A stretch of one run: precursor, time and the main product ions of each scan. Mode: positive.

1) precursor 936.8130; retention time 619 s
m/z | Intensität
:-: | :-:
264.2686 | 34
339.2896 | 12
563.5018 | 22
589.5212 | 22
591.5358 | 88
603.5386 | 37
612.6069 | 50
637.5182 | 61
649.5081 | 13
854.7284 | 297
918.8641 | 260
919.7869 | 57
936.8044 | 1000

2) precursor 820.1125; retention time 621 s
m/z | Intensität
:-: | :-:
521.4271 | 166
521.4621 | 1000
521.4831 | 83
547.4736 | 509
549.4855 | 637
549.5068 | 651
551.4966 | 305
575.4850 | 101
575.5020 | 304
575.5242 | 188
577.5023 | 131
577.5175 | 218
591.5243 | 132
603.5295 | 208
733.5487 | 213

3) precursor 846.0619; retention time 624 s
m/z | Intensität
:-: | :-:
265.2479 | 87
523.4749 | 240
546.5532 | 206
547.4726 | 944
549.4839 | 377
551.5123 | 63
563.5002 | 1000
573.4819 | 131
573.4988 | 76
574.6005 | 98
575.5045 | 665
577.5155 | 687
591.5243 | 102
591.5513 | 133
603.5357 | 561
758.5545 | 127
827.7708 | 59
829.7376 | 66

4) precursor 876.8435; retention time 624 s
m/z | Intensität
:-: | :-:
339.2894 | 70
340.2932 | 77
550.4915 | 99
551.4955 | 93
575.5021 | 584
576.5054 | 998
577.5081 | 1000
578.5202 | 422
579.5237 | 410
601.5187 | 80
602.5224 | 282
603.5295 | 500
604.5366 | 691
605.5397 | 729
631.5575 | 53
841.7564 | 55
859.7659 | 386
873.9935 | 62

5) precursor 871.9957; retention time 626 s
m/z | Intensität
:-: | :-:
549.4860 | 339
572.5652 | 263
573.4778 | 285
573.4972 | 373
573.5409 | 75
575.4954 | 732
577.5114 | 315
588.5950 | 152
589.5107 | 351
589.5448 | 254
599.5026 | 128
599.5187 | 125
601.5172 | 279
601.5408 | 248
603.5270 | 1000
604.5203 | 103
629.5225 | 105
854.8229 | 168

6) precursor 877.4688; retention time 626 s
m/z | Intensität
:-: | :-:
550.4879 | 45
551.4877 | 64
575.5032 | 172
576.5070 | 619
577.5103 | 1000
578.5148 | 776
579.5247 | 378
580.5272 | 230
602.5217 | 127
603.5266 | 275
604.5353 | 377
605.5411 | 441
606.5432 | 308
860.7689 | 151

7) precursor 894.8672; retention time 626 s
m/z | Intensität
:-: | :-:
88.1139 | 17
262.2558 | 20
264.2670 | 106
579.5331 | 12
612.6069 | 194
879.7388 | 21
891.8869 | 9
894.8599 | 1000

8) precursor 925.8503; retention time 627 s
m/z | Intensität
:-: | :-:
313.2656 | 137
339.2901 | 100
576.5076 | 85
577.5183 | 624
578.5216 | 1000
579.5372 | 91
580.5342 | 144
601.5181 | 293
602.5219 | 488
603.5359 | 407
604.5358 | 627
625.5179 | 326
626.5208 | 695
627.5311 | 179
628.5351 | 112
651.5359 | 128
652.5361 | 346
908.7781 | 593

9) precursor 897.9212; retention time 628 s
m/z | Intensität
:-: | :-:
264.2682 | 392
575.5021 | 1000
577.5048 | 530
598.5915 | 448
598.6193 | 257
599.4904 | 257
599.5103 | 829
604.5408 | 361
612.6126 | 260
613.5862 | 312
613.6139 | 312
614.6146 | 416
615.4937 | 260
625.5137 | 394
629.5735 | 369

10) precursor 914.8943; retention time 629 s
m/z | Intensität
:-: | :-:
575.5048 | 46
589.5195 | 199
591.5328 | 116
601.5172 | 146
603.5346 | 433
614.6266 | 45
615.5345 | 1000
617.5493 | 156
627.5319 | 47
629.5518 | 154
632.6357 | 538
643.5674 | 55
650.6425 | 207
896.8777 | 351
897.7880 | 226

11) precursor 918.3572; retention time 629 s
m/z | Intensität
:-: | :-:
88.1122 | 40
612.8840 | 71
613.8898 | 711
614.8906 | 59
918.3477 | 1000

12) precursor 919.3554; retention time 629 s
m/z | Intensität
:-: | :-:
88.1134 | 71
613.8888 | 186
613.9160 | 31
614.8964 | 478
902.3201 | 21
919.3536 | 1000

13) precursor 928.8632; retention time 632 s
m/z | Intensität
:-: | :-:
271.2414 | 44
272.2436 | 46
289.2531 | 60
290.2567 | 64
339.2896 | 93
340.2925 | 107
341.2939 | 42
603.5340 | 325
604.5372 | 985
605.5424 | 1000
627.5338 | 164
628.5364 | 524
629.5419 | 675
893.7875 | 56
911.7986 | 366

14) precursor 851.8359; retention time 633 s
m/z | Intensität
:-: | :-:
549.4865 | 57
550.4902 | 112
551.5025 | 538
552.5053 | 805
577.5178 | 662
578.5212 | 1000
580.5370 | 58
606.5532 | 70
834.7644 | 48

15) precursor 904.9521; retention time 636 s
m/z | Intensität
:-: | :-:
265.2525 | 50
266.2561 | 42
603.5331 | 530
604.5368 | 958
605.5394 | 1000
887.7979 | 264
901.9342 | 44

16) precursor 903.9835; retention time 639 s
m/z | Intensität
:-: | :-:
265.2526 | 73
339.2901 | 70
575.5044 | 44
576.5079 | 85
577.5187 | 235
578.5215 | 322
602.5245 | 51
603.5330 | 898
604.5370 | 1000
605.5569 | 121
605.9519 | 52
606.1536 | 79
606.5394 | 140
629.5509 | 127
630.5539 | 245
632.5706 | 78
886.7938 | 402
900.9362 | 65

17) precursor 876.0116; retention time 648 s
m/z | Intensität
:-: | :-:
339.2875 | 43
575.5038 | 293
576.5020 | 767
577.5181 | 1000
578.5301 | 59
603.5345 | 472
604.5397 | 320
858.7723 | 40

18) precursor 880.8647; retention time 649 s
m/z | Intensität
:-: | :-:
551.4994 | 48
552.5069 | 87
553.5106 | 76
577.5206 | 267
578.5231 | 813
579.5281 | 1000
580.5386 | 822
581.5415 | 877
605.5519 | 188
606.5552 | 641
607.5582 | 759
863.7970 | 58

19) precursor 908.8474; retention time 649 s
m/z | Intensität
:-: | :-:
578.5241 | 34
579.5259 | 63
580.5256 | 94
581.5319 | 46
604.5358 | 30
605.5421 | 77
606.5496 | 163
607.5557 | 240
608.5624 | 256
609.5641 | 162
632.5692 | 12
633.5703 | 48
634.5765 | 70
635.5765 | 49
891.8181 | 27
908.8467 | 1000

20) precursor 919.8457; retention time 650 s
m/z | Intensität
:-: | :-:
59.0632 | 12
591.5355 | 96
592.5386 | 174
603.5300 | 24
604.5386 | 50
619.5644 | 143
620.5694 | 278
631.5640 | 68
632.5721 | 133
635.6549 | 27
901.9109 | 17
902.8310 | 21
919.8515 | 1000

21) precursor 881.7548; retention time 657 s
m/z | Intensität
:-: | :-:
551.5037 | 8
552.5106 | 15
577.5223 | 11
578.5241 | 16
579.5339 | 112
580.5380 | 191
581.5391 | 32
582.5431 | 21
594.5607 | 9
599.5018 | 15
606.5525 | 10
607.5620 | 62
608.5696 | 104
881.7660 | 1000

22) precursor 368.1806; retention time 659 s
m/z | Intensität
:-: | :-:
88.1133 | 1000
89.1159 | 437
90.1208 | 84
323.3096 | 75
351.2453 | 57

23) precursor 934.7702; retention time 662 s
m/z | Intensität
:-: | :-:
550.4908 | 154
551.4949 | 123
577.5187 | 293
578.5220 | 659
579.5250 | 598
604.5385 | 215
605.5463 | 414
606.5532 | 666
607.5567 | 643
631.5660 | 116
632.5686 | 394
633.5765 | 684
634.5836 | 962
635.5869 | 1000
659.5980 | 172
660.6002 | 564
661.6033 | 664
917.8431 | 254

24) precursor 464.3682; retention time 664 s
m/z | Intensität
:-: | :-:
74.0985 | 694
88.1138 | 88
102.1285 | 54
149.0207 | 65
167.9966 | 52
341.0188 | 148
464.3651 | 1000

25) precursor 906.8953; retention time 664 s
m/z | Intensität
:-: | :-:
549.4890 | 100
551.5037 | 72
577.5196 | 609
579.5344 | 382
605.5499 | 1000
606.5569 | 69
607.5650 | 926
633.5820 | 666
635.5992 | 128
661.6158 | 83
889.8226 | 55

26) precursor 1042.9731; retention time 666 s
m/z | Intensität
:-: | :-:
88.1143 | 8
102.1284 | 125
759.6119 | 7
1039.5579 | 6
1039.5820 | 8
1042.9623 | 1000

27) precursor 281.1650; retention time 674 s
m/z | Intensität
:-: | :-:
149.0228 | 519
150.0256 | 860
151.0283 | 1000
205.0858 | 42
206.0890 | 85
207.0914 | 166
281.1644 | 252

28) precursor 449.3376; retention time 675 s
m/z | Intensität
:-: | :-:
59.0625 | 623
88.1120 | 51
366.1945 | 28
449.3354 | 1000

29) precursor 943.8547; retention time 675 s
m/z | Intensität
:-: | :-:
59.0631 | 9
313.2685 | 6
577.5225 | 86
605.5430 | 14
633.5873 | 14
643.6023 | 7
644.6097 | 13
659.6005 | 18
661.6125 | 130
687.6296 | 100
925.8597 | 9
940.8231 | 7
943.8618 | 1000

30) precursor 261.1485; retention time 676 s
m/z | Intensität
:-: | :-:
88.1122 | 83
98.9760 | 1000
99.9771 | 266
140.0004 | 209
141.0067 | 158
142.0402 | 211
158.9902 | 446
160.0089 | 112
160.0356 | 224
200.0632 | 250
201.0196 | 63
226.1875 | 67
242.9718 | 276

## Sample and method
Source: Homo sapiens
Medium: delipidated serum DMEM
Material: HuH-7_Lok liver cell line cells
Treatment: BSA-oleate
Genotype: PNPLA3 wild type overexpression
Strain: HuH-7_Lok
Dose: 200 µM oleate for 24 h
Title: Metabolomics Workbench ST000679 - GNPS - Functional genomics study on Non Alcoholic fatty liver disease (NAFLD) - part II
